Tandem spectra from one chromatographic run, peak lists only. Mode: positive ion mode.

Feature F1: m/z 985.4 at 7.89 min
strong (>30%): 127.2 145.2 319.5 320.5 325.4
medium (5-30%): 97.1 109.1 146.2 163.2 273.5 289.4 301.5 326.4 360.6

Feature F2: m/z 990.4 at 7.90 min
strong (>30%): 828.2 829.2 990.4
medium (5-30%): 110.2 173.5 666.0
weak (<5%): 110.0 110.2 667.0 829.1 829.3

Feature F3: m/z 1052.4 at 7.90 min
strong (>30%): 844.2 845.2
medium (5-30%): 682.0 683.0 1007.4
weak (<5%): 173.5 237.3 417.6 435.6 844.3

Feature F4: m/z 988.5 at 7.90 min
strong (>30%): 127.2 145.2 173.5 173.5 319.5 320.5 325.4 326.4 327.4
medium (5-30%): 128.4 146.2 163.2 321.6 828.2

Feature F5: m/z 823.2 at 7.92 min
strong (>30%): 173.5
medium (5-30%): 97.1 131.6 145.2 162.4 169.9 172.1 173.8 279.4 298.4 319.5 320.5 429.4 668.0

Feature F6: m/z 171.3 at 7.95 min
strong (>30%): 55.1 72.1 89.2 171.3
medium (5-30%): 83.2 89.0 149.1
weak (<5%): 57.3 64.5 101.8 125.3 130.3 140.7 157.5

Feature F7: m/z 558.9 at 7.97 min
strong (>30%): 173.5 215.3
medium (5-30%): 89.1 133.2 216.3 259.4 303.5 347.5 452.6 523.8 524.8 541.9 542.9 558.9

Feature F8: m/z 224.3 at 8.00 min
strong (>30%): 93.2 114.1 165.2 224.4
medium (5-30%): 58.1 60.1 79.1 91.1 121.2 132.1 142.1 155.1 160.1 183.2

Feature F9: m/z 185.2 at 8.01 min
strong (>30%): 85.0
medium (5-30%): 87.9 103.1 117.1 118.1 121.1 121.1 126.1 144.1 173.5
weak (<5%): 80.3 94.6 145.3 155.8

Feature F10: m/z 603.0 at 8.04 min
strong (>30%): 215.3
medium (5-30%): 89.1 133.2 173.5 216.3 259.4 303.5 347.6 391.6 567.9 568.9 585.9 603.0
weak (<5%): 304.5

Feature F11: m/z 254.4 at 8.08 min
strong (>30%): 85.0 126.1 198.3 254.4
medium (5-30%): 83.1 101.8 103.1 132.0 144.1 162.2 167.2 173.5 223.6
weak (<5%): 96.0

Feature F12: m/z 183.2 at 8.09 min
strong (>30%): 114.1 119.1 132.1 142.1 155.1
medium (5-30%): 57.0 60.0 73.0 123.2 142.1 160.1 173.5 183.2 183.4

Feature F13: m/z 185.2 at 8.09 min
strong (>30%): 85.0
medium (5-30%): 64.3 103.1 107.2 114.5 117.1 118.1 121.1 126.1 140.1 141.1 144.1 167.2 173.5

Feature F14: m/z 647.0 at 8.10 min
strong (>30%): 173.5 215.3
medium (5-30%): 89.1 128.7 133.2 173.5 216.3 259.4 303.5 347.6 612.0 613.0 630.0 647.0

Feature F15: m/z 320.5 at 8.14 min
strong (>30%): 121.2 137.2 279.4
medium (5-30%): 60.7 65.2 107.2 128.2 167.3 173.5 184.3 219.3 259.8 274.0 280.4

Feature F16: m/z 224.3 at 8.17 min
strong (>30%): 85.0 93.2 94.2 114.1 118.1 144.1 162.2
medium (5-30%): 58.1 100.1 117.1 122.2 162.1 165.2 166.2

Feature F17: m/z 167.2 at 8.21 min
strong (>30%): 85.0
medium (5-30%): 57.0 103.1 121.1 126.1 144.1 167.2
weak (<5%): 107.2 126.2 162.2 167.3

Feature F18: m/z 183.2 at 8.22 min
strong (>30%): 114.1 119.1
medium (5-30%): 57.0 60.0 73.0 91.0 95.2 101.1 123.2 132.1 142.1 142.1 160.1 173.5

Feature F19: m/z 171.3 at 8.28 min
strong (>30%): 72.1 89.2 171.3
medium (5-30%): 55.1 83.2 108.1
weak (<5%): 54.2 90.8 107.3 127.5 131.1 131.9

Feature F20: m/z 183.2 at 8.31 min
strong (>30%): 114.1 119.1 132.1 142.1 155.1
medium (5-30%): 57.0 60.0 73.0 95.2 123.2 142.1 160.1 173.5 183.4

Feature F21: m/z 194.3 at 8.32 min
strong (>30%): 135.2 194.3
medium (5-30%): 58.1 71.0 89.0 102.1 107.2 112.1 112.1 130.1 149.2 173.5
weak (<5%): 58.1 110.1

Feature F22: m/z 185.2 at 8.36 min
strong (>30%): 85.0 173.5
medium (5-30%): 103.1 117.1 118.1 121.1 121.1 126.1 141.1 144.1 144.1 162.2 167.2 167.3

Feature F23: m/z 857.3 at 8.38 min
strong (>30%): 173.5 469.8 470.8
medium (5-30%): 177.5 201.6 215.7 220.4 281.3 295.8 410.3 471.8 591.2 600.8 683.8

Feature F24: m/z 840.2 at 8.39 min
strong (>30%): 173.5 469.8 470.8
medium (5-30%): 129.2 132.5 132.8 138.5 148.8 157.5 173.5 209.0 212.7 238.8 335.3

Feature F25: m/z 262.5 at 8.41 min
strong (>30%): 214.4 262.5
medium (5-30%): 56.1 74.1 88.2 91.1 122.2 173.5
weak (<5%): 58.1 94.3 98.2 105.1 129.7 159.3

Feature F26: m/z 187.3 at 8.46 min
strong (>30%): 83.2 88.1 187.3
medium (5-30%): 55.1 173.5
weak (<5%): 52.3 64.8 120.1 142.1 146.2 163.7 164.1 179.3 181.6

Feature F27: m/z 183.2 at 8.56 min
strong (>30%): 114.1 119.1 132.1 142.1 155.1
medium (5-30%): 57.0 60.0 73.0 91.0 123.2 142.1 160.1 165.3 173.5

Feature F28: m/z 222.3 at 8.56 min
strong (>30%): 58.1 119.2 135.2 178.3 222.3
medium (5-30%): 91.1 107.2 112.1 118.2 140.1 158.1 158.1 163.2 173.5

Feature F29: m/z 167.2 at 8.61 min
strong (>30%): 85.0
medium (5-30%): 57.0 103.1 121.1 126.1 144.1
weak (<5%): 107.2 167.2

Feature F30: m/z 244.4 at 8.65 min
strong (>30%): 226.4
medium (5-30%): 55.1 57.1 81.2 83.2 95.2 97.2 107.2 163.3 173.5 180.4 181.3 198.4
weak (<5%): 121.2

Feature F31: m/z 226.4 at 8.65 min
strong (>30%): 85.0 118.1 144.1 162.2 180.4 226.4
medium (5-30%): 55.1 81.2 83.2 95.2 103.1 162.1 163.3 208.4

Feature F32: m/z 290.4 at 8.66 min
strong (>30%): 267.3 290.4
medium (5-30%): 126.1 149.2 151.1 151.3 163.2 163.3 165.3 173.5 223.3 249.3 265.3 288.3

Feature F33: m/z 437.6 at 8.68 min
strong (>30%): 269.3 292.4 437.6
medium (5-30%): 71.1 173.5 267.3 267.3 270.3 290.4 296.4 310.3 392.5
weak (<5%): 290.3 293.4

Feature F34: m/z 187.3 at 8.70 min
strong (>30%): 88.1 187.3
medium (5-30%): 55.1 83.2
weak (<5%): 105.2 142.2

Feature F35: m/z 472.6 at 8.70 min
strong (>30%): 98.2 104.1 185.3 186.3 403.6
medium (5-30%): 99.2 105.2 146.8 153.3 173.5 188.3 401.6 434.6 436.6

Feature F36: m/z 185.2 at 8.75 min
strong (>30%): 85.0
medium (5-30%): 65.6 99.1 103.1 117.1 118.1 121.1 121.1 126.1 144.1 144.1 173.5
weak (<5%): 143.9 162.2

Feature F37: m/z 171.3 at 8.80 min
strong (>30%): 72.1 89.2 171.3
medium (5-30%): 55.1 83.2 89.0 149.1
weak (<5%): 57.1 63.3 67.7 102.5 111.0 130.2 162.1

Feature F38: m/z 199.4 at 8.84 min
strong (>30%): 74.2 199.4
medium (5-30%): 55.1 56.0 72.1 83.2 100.2 115.1 138.1 159.1
weak (<5%): 117.2 136.1 173.5 177.1

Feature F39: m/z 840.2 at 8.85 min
strong (>30%): 469.8 470.8 487.8 488.8
medium (5-30%): 141.2 173.5 439.8 451.8 452.8
weak (<5%): 159.2 189.4 440.8 646.0 647.0

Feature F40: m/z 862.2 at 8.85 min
strong (>30%): 173.5 509.8 510.8 686.0 687.0 862.2
medium (5-30%): 173.5 188.3 375.4 522.1 529.5 561.6 663.4 699.6

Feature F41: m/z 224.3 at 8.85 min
strong (>30%): 85.0 93.2 94.2 118.1 141.1 144.1 162.1 162.2 166.2 173.5 185.2 185.2
medium (5-30%): 114.1 140.1

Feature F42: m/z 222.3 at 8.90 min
strong (>30%): 58.1 119.2 178.3 222.3
medium (5-30%): 59.1 91.1 107.2 112.1 118.2 135.2 153.1 158.1 163.2 173.5

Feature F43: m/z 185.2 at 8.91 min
strong (>30%): 85.0
medium (5-30%): 56.4 103.0 103.1 117.1 118.1 126.1 140.1 141.1 144.1 144.1 146.2 162.2 173.5

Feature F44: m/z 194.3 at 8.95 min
strong (>30%): 135.2 194.3
medium (5-30%): 58.1 107.2 112.1 112.1 130.1 153.2 173.5 176.2
weak (<5%): 110.1 130.1 148.2 149.2

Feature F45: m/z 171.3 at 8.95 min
strong (>30%): 72.1 89.2 171.3
medium (5-30%): 55.1 83.2 130.3
weak (<5%): 50.1 53.3 53.6 62.0 71.4 107.1 128.7 146.8

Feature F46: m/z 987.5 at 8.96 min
strong (>30%): 173.5 453.8 454.8
medium (5-30%): 139.1 163.3 168.9 209.7 265.2 283.3 426.7 437.7 596.0 782.6 816.7

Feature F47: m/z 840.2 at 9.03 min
strong (>30%): 173.5 470.8
medium (5-30%): 238.6 353.8 423.7 453.8 469.8 471.8 488.8 489.8 564.2 569.0 586.3 744.7

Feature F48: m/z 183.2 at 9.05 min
strong (>30%): 114.1 119.1 132.1 142.1 155.1
medium (5-30%): 60.0 73.0 123.2 142.1 156.4 160.1 173.5 183.2 183.4

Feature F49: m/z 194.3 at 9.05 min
strong (>30%): 135.2 194.3
medium (5-30%): 58.1 102.1 107.2 110.1 112.1 130.1 149.2
weak (<5%): 71.0 112.1 112.1 153.2 173.5

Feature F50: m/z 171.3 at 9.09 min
strong (>30%): 72.1 89.2 171.3
medium (5-30%): 55.1 83.2
weak (<5%): 71.5 81.0 89.0 95.7 98.8 117.7 123.2 149.1 171.2

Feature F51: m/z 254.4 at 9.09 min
strong (>30%): 85.0 198.3 254.4
medium (5-30%): 87.1 91.1 103.1 126.1 144.1 173.5
weak (<5%): 65.2 83.1 88.6 131.0 147.5

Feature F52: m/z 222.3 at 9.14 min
strong (>30%): 58.1 119.2 135.2 178.3 222.3
medium (5-30%): 59.1 91.1 112.1 118.2 130.1 163.2 173.5 181.2 222.4

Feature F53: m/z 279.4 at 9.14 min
strong (>30%): 202.2 216.1 217.2 220.3
medium (5-30%): 65.5 69.1 146.9 172.1 173.5 201.2 210.1 210.4 219.3 239.2

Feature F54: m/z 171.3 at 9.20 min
strong (>30%): 72.1 89.2 171.3
medium (5-30%): 55.1 83.2 130.3 149.1
weak (<5%): 50.9 70.1 82.6 83.4 148.1

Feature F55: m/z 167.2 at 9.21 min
strong (>30%): 85.0
medium (5-30%): 57.0 103.1 121.1 126.1 144.1 167.2

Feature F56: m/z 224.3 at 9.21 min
strong (>30%): 93.2 114.1 142.1 165.2 224.4
medium (5-30%): 58.1 60.1 79.1 91.1 98.1 121.2 132.1 160.1 183.2

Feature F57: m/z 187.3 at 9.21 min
strong (>30%): 83.2 88.1 187.3
medium (5-30%): 55.1 105.2
weak (<5%): 60.0 67.7 83.7 110.9 120.1 146.2 146.8 173.5 179.2

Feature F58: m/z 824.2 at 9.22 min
strong (>30%): 453.8 454.8 455.8
medium (5-30%): 173.5 456.8
weak (<5%): 408.7 409.7 437.8 471.8 472.8 473.8 474.8 649.0 650.0

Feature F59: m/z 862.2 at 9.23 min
strong (>30%): 173.5 862.2
medium (5-30%): 112.1 130.2 141.8 173.9 234.4 391.4 453.8 454.8 509.8 635.6 686.0 687.0

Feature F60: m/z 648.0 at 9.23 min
strong (>30%): 454.8
medium (5-30%): 453.8 455.8
weak (<5%): 146.8 146.9 217.4 358.6 408.7 436.8 472.8

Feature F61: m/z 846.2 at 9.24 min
strong (>30%): 375.4 494.8 671.0 672.0
medium (5-30%): 146.9 173.5 199.2 200.2 376.4 377.4 493.8 495.8 512.9 670.0

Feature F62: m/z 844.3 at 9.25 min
strong (>30%): 173.5 454.8 455.8 456.8
medium (5-30%): 185.9 227.7 403.7 408.8 429.3 453.8 457.8 462.3 474.3 507.6

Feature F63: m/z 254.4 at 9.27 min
strong (>30%): 85.0 198.3 254.4
medium (5-30%): 83.1 85.0 103.1 126.1 131.0 144.1 146.8 167.2 173.5
weak (<5%): 72.8 87.3

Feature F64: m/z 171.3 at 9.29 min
strong (>30%): 72.1 89.2 171.3
medium (5-30%): 55.1 83.2
weak (<5%): 53.5 89.0 99.9 102.2 102.6 128.4 130.2 138.8 149.1

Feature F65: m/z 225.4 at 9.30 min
strong (>30%): 85.0 118.1 144.1 162.1 162.2 225.4 225.4
medium (5-30%): 93.2 94.2 103.1 114.1 117.1 144.1 166.2

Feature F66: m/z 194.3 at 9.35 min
strong (>30%): 135.2 194.3
medium (5-30%): 58.1 107.2 112.1 130.1 153.2 173.5 176.2
weak (<5%): 71.0 102.1 110.1 153.1 153.2

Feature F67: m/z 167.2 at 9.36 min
strong (>30%): 85.0
medium (5-30%): 57.0 103.1 121.1 126.1 144.1 167.2

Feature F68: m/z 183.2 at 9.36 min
strong (>30%): 114.1 119.1
medium (5-30%): 57.0 60.0 73.0 91.0 101.1 123.2 132.1 142.1 142.1 160.1 173.5 183.4

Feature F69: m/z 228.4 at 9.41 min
strong (>30%): 67.1 81.2 83.2 95.2 109.2 175.3
medium (5-30%): 55.1 69.1 97.2 119.1 120.1 133.2 164.1 193.3

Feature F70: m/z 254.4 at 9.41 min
strong (>30%): 85.0 198.3 254.4
medium (5-30%): 63.8 75.2 91.1 103.1 105.5 126.1 144.1 146.8 167.2 173.5
weak (<5%): 208.0

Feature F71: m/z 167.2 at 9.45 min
strong (>30%): 85.0
medium (5-30%): 57.0 103.1 121.1 126.1 144.1 167.2
weak (<5%): 149.2 162.2

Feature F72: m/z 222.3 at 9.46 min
strong (>30%): 58.1 91.1 119.2 135.2 178.3 222.3
medium (5-30%): 59.1 112.1 118.2 140.1 163.2 173.5 222.4
weak (<5%): 113.1

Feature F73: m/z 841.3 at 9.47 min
strong (>30%): 173.5 173.5 453.8 454.8
medium (5-30%): 123.3 140.0 156.7 209.6 215.8 237.3 244.2 294.4 356.4 429.0

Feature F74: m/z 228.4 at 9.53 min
strong (>30%): 55.1 67.1 81.2 83.2 95.2 109.2 175.3
medium (5-30%): 69.1 93.2 97.2 119.2 133.2 193.3 228.4

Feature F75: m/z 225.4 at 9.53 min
strong (>30%): 85.0 118.1 144.1 162.1 162.2 225.4 225.4
medium (5-30%): 94.2 100.2 103.1 114.1 117.1 141.1 144.1

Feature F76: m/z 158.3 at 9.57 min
strong (>30%): 158.3
medium (5-30%): 57.1 102.2 158.3
weak (<5%): 58.1 60.1 65.1 97.1 101.5 126.8 143.9

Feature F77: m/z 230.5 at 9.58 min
strong (>30%): 230.5
medium (5-30%): 57.1 58.1 62.1 64.1 100.0 100.8 111.2 173.5 192.2 195.3 210.0 212.4
weak (<5%): 122.1

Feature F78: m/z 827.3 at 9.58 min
strong (>30%): 173.5 439.8 440.8
medium (5-30%): 119.8 139.4 140.9 173.5 260.3 266.7 278.3 293.4 457.8 560.1 634.0

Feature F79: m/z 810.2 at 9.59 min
strong (>30%): 173.5 439.8 440.8
medium (5-30%): 131.5 147.5 155.6 156.7 173.5 173.5 173.6 173.6 203.3 319.6 679.4

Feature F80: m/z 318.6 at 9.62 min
strong (>30%): 173.5 256.5 318.6
medium (5-30%): 63.2 88.2 89.1 91.3 100.7 103.4 119.5 124.9 125.8 130.1 255.4

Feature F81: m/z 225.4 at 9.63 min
strong (>30%): 85.0 100.2 118.1 141.1 162.2 225.4 225.4
medium (5-30%): 94.2 117.1 140.1 144.1 162.1 185.2 185.2

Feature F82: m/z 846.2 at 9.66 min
strong (>30%): 173.5 375.4 493.8 494.8 670.0 671.0 846.2
medium (5-30%): 173.5 199.2 219.4 271.1 376.4 442.3 453.2

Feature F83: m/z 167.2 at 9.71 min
strong (>30%): 85.0
medium (5-30%): 57.0 103.1 121.1 126.1 144.1 167.2
weak (<5%): 162.2

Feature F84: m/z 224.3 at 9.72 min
strong (>30%): 93.2 114.1 142.1 165.2 224.4
medium (5-30%): 58.1 60.1 79.1 91.1 98.1 121.2 132.1 160.1 183.2

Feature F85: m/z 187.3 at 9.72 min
strong (>30%): 88.1 187.3
medium (5-30%): 55.1 83.2 105.2 120.1 173.5
weak (<5%): 67.3 100.7 119.1 142.2 161.6 173.5 187.3

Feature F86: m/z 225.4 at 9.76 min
strong (>30%): 100.2 225.4
medium (5-30%): 61.1 83.2 143.3
weak (<5%): 55.1 85.0 118.1 141.1 173.5 185.2 225.4

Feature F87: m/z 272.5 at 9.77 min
strong (>30%): 254.5
medium (5-30%): 86.1 100.2 173.5 272.5
weak (<5%): 58.4 65.9 91.8 93.9 105.8 128.5 181.3 212.1 255.5

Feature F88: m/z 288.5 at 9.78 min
strong (>30%): 102.2 116.2 247.4 288.5
medium (5-30%): 57.1 80.5 106.2 159.2 165.1 171.3 172.0 173.5 288.5 288.6

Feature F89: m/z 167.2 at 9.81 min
strong (>30%): 85.0
medium (5-30%): 57.0 103.1 121.1 126.1 144.1 167.2
weak (<5%): 121.2 126.2

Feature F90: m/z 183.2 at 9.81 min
strong (>30%): 114.1 119.1 142.1
medium (5-30%): 57.0 60.0 73.0 91.0 98.1 101.1 132.1 142.1 155.1 173.5 183.4

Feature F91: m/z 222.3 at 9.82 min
strong (>30%): 58.1 91.1 119.2 178.3 222.3
medium (5-30%): 59.1 112.1 118.2 135.2 163.2 163.2 173.5 222.4 222.4

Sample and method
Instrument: Orbitrap ID-X
Preparation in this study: Solid-phase extraction (PPL) of marine DOM and algal extracts; LC-MS/MS on Orbitrap ID-X, positive mode, data-dependent MS2.
Run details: method: Orbitrap ID-X, positive mode, MS2; run type: pooled QC
Data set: DOM Interlab-LCMS 2021 - lab13
